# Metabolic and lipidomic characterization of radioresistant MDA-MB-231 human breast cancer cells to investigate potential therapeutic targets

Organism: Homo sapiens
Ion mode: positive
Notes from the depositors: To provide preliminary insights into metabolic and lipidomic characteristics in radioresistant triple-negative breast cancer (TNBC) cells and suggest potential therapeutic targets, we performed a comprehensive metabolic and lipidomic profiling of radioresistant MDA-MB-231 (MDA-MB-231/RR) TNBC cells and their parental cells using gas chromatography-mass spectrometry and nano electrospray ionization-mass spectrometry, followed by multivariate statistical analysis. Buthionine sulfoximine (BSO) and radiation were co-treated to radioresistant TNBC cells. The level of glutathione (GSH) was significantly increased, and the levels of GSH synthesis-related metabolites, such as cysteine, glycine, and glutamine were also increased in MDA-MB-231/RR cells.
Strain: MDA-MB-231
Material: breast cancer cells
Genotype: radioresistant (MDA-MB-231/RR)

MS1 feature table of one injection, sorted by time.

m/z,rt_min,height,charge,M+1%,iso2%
595.4,1.33,1.9e4,-,-,-
768.6,1.33,1.8e4,1,42,-
687.1,1.33,1.8e4,-,-,-
733.7,1.33,1.8e4,-,-,-
1036.5,1.33,1.8e4,1,70,-
821.3,1.33,1.8e4,-,-,-
1014.5,1.33,1.8e4,1,45,-
1041.6,1.33,1.7e4,1,63,-
782.6,1.33,1.7e4,1,71,-
811.5,1.33,1.7e4,-,-,-
832.4,1.33,1.6e4,-,-,-
809.0,1.33,1.6e4,1,78,-
776.9,1.33,1.5e4,-,-,-
702.3,1.33,1.5e4,-,-,-
576.4,1.33,1.5e4,-,-,-
1019.9,1.33,1.5e4,-,-,-
704.6,1.33,1.5e4,1,64,-
484.7,1.33,1.5e4,-,-,-
796.8,1.33,1.5e4,-,-,-
897.0,1.33,1.5e4,-,-,-
810.6,1.33,1.4e4,-,-,-
579.9,1.33,1.4e4,-,-,-
633.2,1.33,1.4e4,-,-,-
522.9,1.33,1.4e4,-,-,-
795.3,1.33,1.4e4,1,63,-
1070.1,1.33,1.4e4,-,-,-
485.1,1.33,1.3e4,-,-,-
836.8,1.33,1.2e4,-,-,-
702.7,1.33,1.2e4,-,-,-
629.5,1.33,1.2e4,-,-,-
788.6,1.33,2.5e4,1,63,-
788.9,1.33,2.3e4,1,67,-
640.9,1.33,2.2e4,1,62,-
685.2,1.33,2.1e4,-,-,-
833.3,1.33,1.8e4,-,-,-
820.4,1.33,1.8e4,-,-,-
798.9,1.33,1.8e4,1,70,-
833.0,1.33,1.8e4,-,-,-
782.7,1.33,1.7e4,-,-,-
624.5,1.33,1.7e4,-,-,-
734.5,1.33,1.7e4,1,75,-
703.8,1.33,1.6e4,-,-,-
639.4,1.33,1.6e4,-,-,-
595.9,1.33,1.5e4,-,-,-
784.4,1.33,1.5e4,-,-,-
687.7,1.33,1.3e4,1,61,-
791.3,1.33,1.3e4,1,73,-
1036.2,1.33,1.3e4,1,93,-
838.6,1.33,1.2e4,-,-,-
895.5,1.33,2.5e4,-,-,-
609.1,1.33,2.5e4,-,-,-
813.6,1.33,2.3e4,-,-,-
758.6,1.33,2.2e4,-,-,-
641.2,1.33,2.0e4,-,-,-
746.6,1.33,1.9e4,-,-,-
531.9,1.33,1.8e4,-,-,-
748.6,1.33,1.6e4,-,-,-
985.8,1.33,1.6e4,1,70,-
703.6,1.33,1.6e4,-,-,-
797.8,1.33,1.5e4,1,78,-
677.0,1.33,1.5e4,-,-,-
1168.1,1.33,1.4e4,-,-,-
536.6,1.33,1.4e4,-,-,-
611.8,1.33,1.3e4,-,-,-
775.7,1.33,1.3e4,-,-,-
1026.6,1.33,1.2e4,-,-,-
598.6,1.33,1.2e4,-,-,-
579.0,1.33,1.8e4,-,-,-
760.7,1.36,1.6e4,1,47,21
786.7,1.42,2.6e4,-,-,-
783.8,1.42,2.1e4,1,61,-
703.5,1.42,2.1e4,1,60,-
758.7,1.42,1.9e4,1,67,-
631.1,1.42,1.8e4,1,48,-
754.5,1.42,1.8e4,-,-,-
720.5,1.42,1.8e4,1,51,-
810.5,1.42,1.8e4,1,34,-
585.4,1.42,1.8e4,-,-,-
808.8,1.42,1.7e4,1,48,-
734.7,1.42,1.7e4,1,50,-
808.5,1.42,1.7e4,1,70,-
768.9,1.42,1.6e4,1,54,-
768.5,1.42,1.5e4,1,55,-
742.6,1.42,1.5e4,-,-,-
780.7,1.42,1.4e4,1,65,-
615.4,1.42,2.0e4,1,48,-
789.3,1.42,1.8e4,1,70,-
763.2,1.42,1.6e4,1,59,-
617.4,1.42,1.5e4,1,48,-
790.2,1.42,1.4e4,-,-,-
633.3,1.42,1.3e4,-,-,-
787.6,1.42,2.6e4,1,78,-
595.5,1.42,2.5e4,-,-,-
819.7,1.42,2.4e4,1,74,-
610.5,1.42,2.2e4,-,-,-
593.5,1.42,2.1e4,-,-,-
788.0,1.42,1.8e4,-,-,-
627.6,1.42,1.7e4,1,59,-
579.6,1.42,1.7e4,1,46,-
608.5,1.42,1.5e4,1,48,-
579.2,1.42,1.5e4,1,53,-
625.4,1.42,1.4e4,-,-,-
788.4,1.42,1.4e4,-,-,-
626.5,1.42,1.4e4,-,-,-
623.8,1.42,1.4e4,-,-,-
896.1,1.42,1.4e4,-,-,-
625.7,1.42,1.4e4,-,-,-
591.6,1.42,1.3e4,-,-,-
820.5,1.42,1.3e4,-,-,-
641.3,1.42,1.3e4,-,-,-
799.3,1.42,1.3e4,-,-,-
507.4,1.43,1.3e4,-,-,-
613.3,1.43,1.8e4,-,-,-
822.7,1.43,1.5e4,-,-,-
579.2,1.43,1.3e4,-,-,-
685.3,1.43,1.2e4,-,-,-
1010.4,1.44,2.2e4,-,-,-
732.7,1.44,2.2e4,1,57,-
585.3,1.44,2.1e4,1,40,-
896.1,1.44,2.1e4,1,47,-
1013.2,1.44,2.1e4,1,53,-
895.8,1.44,1.9e4,-,-,-
595.2,1.44,1.8e4,1,47,-
593.4,1.44,1.8e4,-,-,-
831.9,1.44,1.4e4,-,-,-
758.2,1.44,1.4e4,-,-,-
577.0,1.44,1.3e4,-,-,-
820.7,1.44,1.3e4,1,63,-
684.2,1.44,1.3e4,-,-,-
834.5,1.44,1.3e4,-,-,-
782.6,1.44,1.3e4,1,58,-
797.5,1.44,1.2e4,-,-,-
592.5,1.44,1.2e4,-,-,-
687.8,1.44,1.2e4,-,-,-
835.5,1.44,1.2e4,-,-,-
1010.7,1.44,2.2e4,-,-,-
609.1,1.44,2.2e4,-,-,-
818.6,1.44,2.2e4,-,-,-
833.0,1.44,2.0e4,1,64,-
594.8,1.44,2.0e4,-,-,-
608.4,1.44,1.9e4,-,-,-
592.8,1.44,1.9e4,-,-,-
788.9,1.44,1.9e4,1,54,-
818.1,1.44,1.9e4,-,-,-
609.4,1.44,1.9e4,-,-,-
832.7,1.44,1.8e4,1,76,-
608.7,1.44,1.8e4,-,-,-
579.0,1.44,1.7e4,-,-,-
609.9,1.44,1.7e4,-,-,-
615.1,1.44,1.7e4,1,49,-
817.3,1.44,1.7e4,-,-,-
610.3,1.44,1.7e4,-,-,-
627.2,1.44,1.7e4,1,54,-
823.0,1.44,1.6e4,1,63,-
823.3,1.44,1.6e4,1,65,-
610.7,1.44,1.6e4,-,-,-
584.8,1.44,1.5e4,-,-,-
593.7,1.44,1.5e4,-,-,-
895.4,1.44,1.5e4,-,-,-
608.1,1.44,1.3e4,-,-,-
590.8,1.44,1.3e4,-,-,-
485.1,1.44,1.2e4,-,-,-
592.1,1.44,1.2e4,-,-,-
606.9,1.44,1.2e4,-,-,-
611.3,1.44,1.2e4,-,-,-
759.4,1.44,1.2e4,-,-,-
797.2,1.44,1.2e4,-,-,-
839.1,1.44,1.2e4,-,-,-
594.6,1.44,2.0e4,-,-,-
532.2,1.44,1.8e4,-,-,-
800.2,1.44,1.7e4,-,-,-
732.2,1.44,1.7e4,1,62,-
615.3,1.44,1.6e4,1,52,-
626.8,1.44,1.3e4,-,-,-
824.1,1.44,1.2e4,-,-,-
507.3,1.46,1.6e4,-,-,-
733.4,1.47,1.5e4,-,-,-
788.1,1.47,1.8e4,1,64,-
802.1,1.47,1.7e4,1,66,-
1011.7,1.47,1.6e4,-,-,-
1012.2,1.47,1.2e4,-,-,-
803.6,1.47,2.1e4,1,68,29
615.5,1.47,2.1e4,-,-,-
801.6,1.47,1.8e4,1,73,-
613.7,1.47,1.7e4,1,61,-
609.8,1.47,1.6e4,-,-,-
627.8,1.47,1.2e4,1,57,-
732.9,1.84,2.6e4,1,53,-
782.8,1.84,1.9e4,1,44,-
735.0,1.84,1.2e4,1,66,-
896.6,1.85,1.9e4,1,68,-
896.2,1.85,1.7e4,1,75,-
985.7,1.85,1.5e4,-,-,-
817.8,1.85,1.4e4,-,-,-
986.1,1.85,1.4e4,-,-,-
823.7,1.85,1.3e4,-,-,-
818.6,1.85,1.3e4,-,-,-
1036.5,1.85,1.3e4,1,91,-
815.1,1.85,1.2e4,-,-,-
804.3,1.85,2.6e4,-,-,-
788.6,1.85,2.6e4,-,-,-
789.9,1.85,2.4e4,1,71,-
762.4,1.85,2.3e4,-,-,-
763.0,1.85,2.1e4,-,-,-
761.3,1.85,1.9e4,-,-,-
508.8,1.85,1.9e4,-,-,-
821.0,1.85,1.9e4,1,61,-
791.6,1.85,1.4e4,1,61,-
821.4,1.85,1.4e4,-,-,-
835.1,1.85,1.2e4,1,84,-
786.5,1.88,2.5e4,-,-,-
801.7,1.88,2.1e4,-,-,-
1009.2,1.88,2.0e4,1,98,-
732.6,1.88,1.8e4,-,-,-
507.6,1.88,1.8e4,-,-,-
818.2,1.88,1.6e4,-,-,-
802.8,1.92,2.1e4,-,-,-
802.1,1.92,1.8e4,-,-,-
1009.6,1.92,1.5e4,-,-,-
1013.9,1.92,1.4e4,1,51,-
